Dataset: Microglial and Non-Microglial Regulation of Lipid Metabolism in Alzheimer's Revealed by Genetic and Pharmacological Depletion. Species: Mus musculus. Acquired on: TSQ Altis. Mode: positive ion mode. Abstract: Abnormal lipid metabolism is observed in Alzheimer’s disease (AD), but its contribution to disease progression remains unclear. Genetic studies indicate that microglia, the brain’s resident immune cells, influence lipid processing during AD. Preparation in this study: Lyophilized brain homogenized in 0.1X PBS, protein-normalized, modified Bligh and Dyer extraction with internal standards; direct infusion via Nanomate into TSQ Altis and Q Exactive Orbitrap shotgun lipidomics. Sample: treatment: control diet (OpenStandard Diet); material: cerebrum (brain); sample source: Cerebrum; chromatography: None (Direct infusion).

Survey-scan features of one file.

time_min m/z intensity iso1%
5.56 951.0 3.2e5 -
5.56 922.8 2.8e5 -
5.56 910.8 2.4e5 -
5.56 992.7 2.4e5 -
5.56 875.6 1.9e5 -
5.56 971.2 1.8e5 -
5.57 981.2 3.5e5 69
5.57 958.7 1.6e5 -
5.57 994.9 1.4e5 -
5.58 934.7 3.3e5 80
5.58 998.6 2.3e5 -
5.58 988.8 2.2e5 -
5.60 632.4 1.1e6 36
5.60 989.6 3.3e5 -
5.60 877.2 3.2e5 -
5.60 750.1 2.4e5 -
5.60 677.9 1.7e5 -
5.60 651.8 1.5e5 -
5.61 728.6 5.6e5 -
5.61 932.2 2.9e5 -
5.61 931.2 2.3e5 -
5.61 938.5 1.8e5 -
5.61 932.8 1.7e5 -
5.61 963.3 1.7e5 -
5.61 607.8 1.1e5 -
5.62 851.7 2.9e5 -
5.62 901.4 2.3e5 -
5.62 876.1 1.6e5 -
5.64 927.8 4.2e5 -
5.64 978.9 3.6e5 -
5.64 965.7 2.1e5 -
5.64 980.3 1.7e5 -
5.64 664.2 1.7e5 -
5.64 987.4 1.7e5 -
5.64 880.3 1.5e5 -
5.64 610.6 1.5e5 -
5.65 845.7 2.3e5 -
5.65 667.6 2.1e5 -
5.65 991.3 1.6e5 -
5.65 620.1 1.2e5 -
5.66 969.0 5.6e5 -
5.66 969.8 5.5e5 -
5.66 940.8 3.0e5 -
5.66 649.7 2.9e5 -
5.66 988.3 2.3e5 -
5.66 980.8 2.1e5 -
5.66 950.4 1.9e5 -
5.66 655.1 1.8e5 -
5.66 977.5 1.2e5 -
5.68 733.5 3.5e5 -
5.68 651.4 2.2e5 -
5.68 852.3 2.2e5 73
5.68 902.2 1.8e5 -
5.68 952.1 1.7e5 -
5.68 610.2 1.6e5 -
5.69 672.7 9.2e5 -
5.69 956.9 4.8e5 45
5.69 956.2 3.0e5 -
5.69 827.1 2.4e5 -
5.69 910.2 2.0e5 -
5.69 985.3 1.9e5 -
5.70 933.8 4.6e5 -
5.70 778.3 3.0e5 -
5.70 944.0 1.8e5 -
5.70 930.9 1.8e5 -
5.70 974.3 1.6e5 -
5.70 877.0 1.5e5 -
5.72 677.3 3.9e5 -
5.72 957.7 2.4e5 -
5.72 878.5 2.1e5 -
5.72 983.1 1.9e5 -
5.73 878.0 2.4e5 -
5.73 970.9 2.4e5 -
5.73 685.2 2.3e5 -
5.73 676.3 2.1e5 -
5.73 859.3 1.9e5 -
5.73 965.5 1.8e5 -
5.73 640.2 1.6e5 -
5.74 752.6 1.1e6 -
5.74 975.2 1.6e5 -
5.76 969.4 2.0e5 -
5.76 952.5 1.6e5 -
5.77 926.2 2.3e5 -
5.77 721.7 2.1e5 -
5.78 699.5 1.2e6 -
5.78 914.8 9.1e5 -
5.78 966.2 1.8e5 -
5.78 984.7 1.7e5 -
5.78 665.6 1.6e5 -
5.80 869.8 3.1e6 -
5.80 990.0 3.3e5 -
5.80 948.8 2.9e5 -
5.80 992.0 2.5e5 -
5.80 938.1 2.0e5 -
5.80 941.5 1.8e5 -
5.81 975.8 3.4e5 -
5.81 974.7 2.9e5 -
5.81 872.4 1.8e5 -
5.81 944.5 1.6e5 -
5.81 875.0 1.6e5 -
5.81 642.2 1.6e5 -
5.81 978.4 1.2e5 -
5.82 947.3 2.1e5 -
5.82 930.0 1.5e5 -
5.82 650.8 1.2e5 -
5.84 676.7 1.7e5 -
5.84 665.1 1.5e5 -
5.84 959.2 1.3e5 -
5.85 921.8 1.0e6 -
5.85 920.8 7.3e5 -
5.85 721.5 6.0e5 -
5.85 719.0 1.6e5 -
5.86 708.6 4.7e5 -
5.86 777.3 3.2e5 -
5.86 878.3 1.8e5 -
5.86 994.2 1.5e5 -
5.88 727.3 2.1e5 -
5.88 634.1 1.5e5 -
5.89 963.2 1.5e5 -
5.91 955.8 2.8e5 -
5.91 875.6 2.1e5 -
5.91 982.8 2.1e5 -
5.91 984.4 1.9e5 -
5.92 923.8 1.5e6 -
5.92 923.0 6.2e5 -
5.92 635.6 2.3e5 -
5.92 667.3 2.0e5 -
5.92 965.9 1.9e5 -
5.93 691.4 4.0e5 -
5.93 909.1 2.1e5 -
5.93 845.3 2.1e5 -
5.93 726.4 1.9e5 -
5.93 981.0 1.8e5 -
5.95 945.8 5.8e5 -
5.95 944.9 5.2e5 -
5.95 621.4 4.7e5 -
5.95 941.7 3.2e5 -
5.95 958.8 2.2e5 -
5.95 953.5 1.9e5 -
5.96 748.5 8.2e5 -
5.96 929.5 2.2e5 -
5.96 943.2 2.0e5 -
5.97 993.9 3.4e5 55
5.97 824.7 2.6e5 -
5.97 963.7 2.5e5 -
5.97 876.8 2.5e5 -
5.97 876.0 2.3e5 -
5.97 957.2 1.5e5 -
5.97 956.1 1.1e5 -
5.99 925.8 6.5e5 65
5.99 676.4 2.5e5 -
5.99 685.2 2.2e5 -
5.99 981.9 2.1e5 82
5.99 981.4 2.0e5 -
6.00 674.0 4.0e5 -
6.00 879.9 3.0e5 -
6.00 726.7 2.8e5 -
6.00 976.9 2.2e5 -
6.00 932.6 2.0e5 -
6.00 971.6 1.8e5 -
6.00 664.4 1.3e5 -
6.01 618.5 5.6e5 -
6.01 623.1 2.5e5 -
6.01 649.5 2.3e5 -
6.01 973.1 1.8e5 -
6.03 651.3 4.4e5 -
6.03 650.5 3.8e5 -
6.03 978.6 2.1e5 -
6.03 668.6 2.0e5 -
6.03 637.6 1.9e5 -
6.04 881.7 1.1e6 -
6.04 934.1 1.6e5 -
6.04 651.9 1.6e5 -
6.04 986.3 1.2e5 -
6.05 932.1 1.8e5 -
6.05 719.1 1.8e5 -
6.05 990.6 1.5e5 -
6.05 972.3 1.4e5 -
6.07 937.7 2.6e5 -
6.07 960.7 2.2e5 -
6.07 954.7 1.8e5 -
6.08 657.5 6.0e5 -
6.08 995.8 3.2e5 -
6.08 874.4 2.1e5 -
6.08 981.4 1.8e5 -
6.08 989.2 1.6e5 -
6.08 640.9 1.4e5 -
6.11 851.7 6.0e5 -
6.11 962.9 3.1e5 86
6.12 698.6 5.2e5 -
6.12 984.7 3.7e5 56
6.12 985.3 2.7e5 -
6.12 859.0 1.9e5 -
6.13 863.8 3.4e6 -
6.13 977.0 3.7e5 -
6.13 938.6 2.7e5 -
6.13 978.9 2.2e5 -
6.13 658.9 2.0e5 -
6.13 966.5 2.0e5 -
6.13 961.0 1.7e5 -
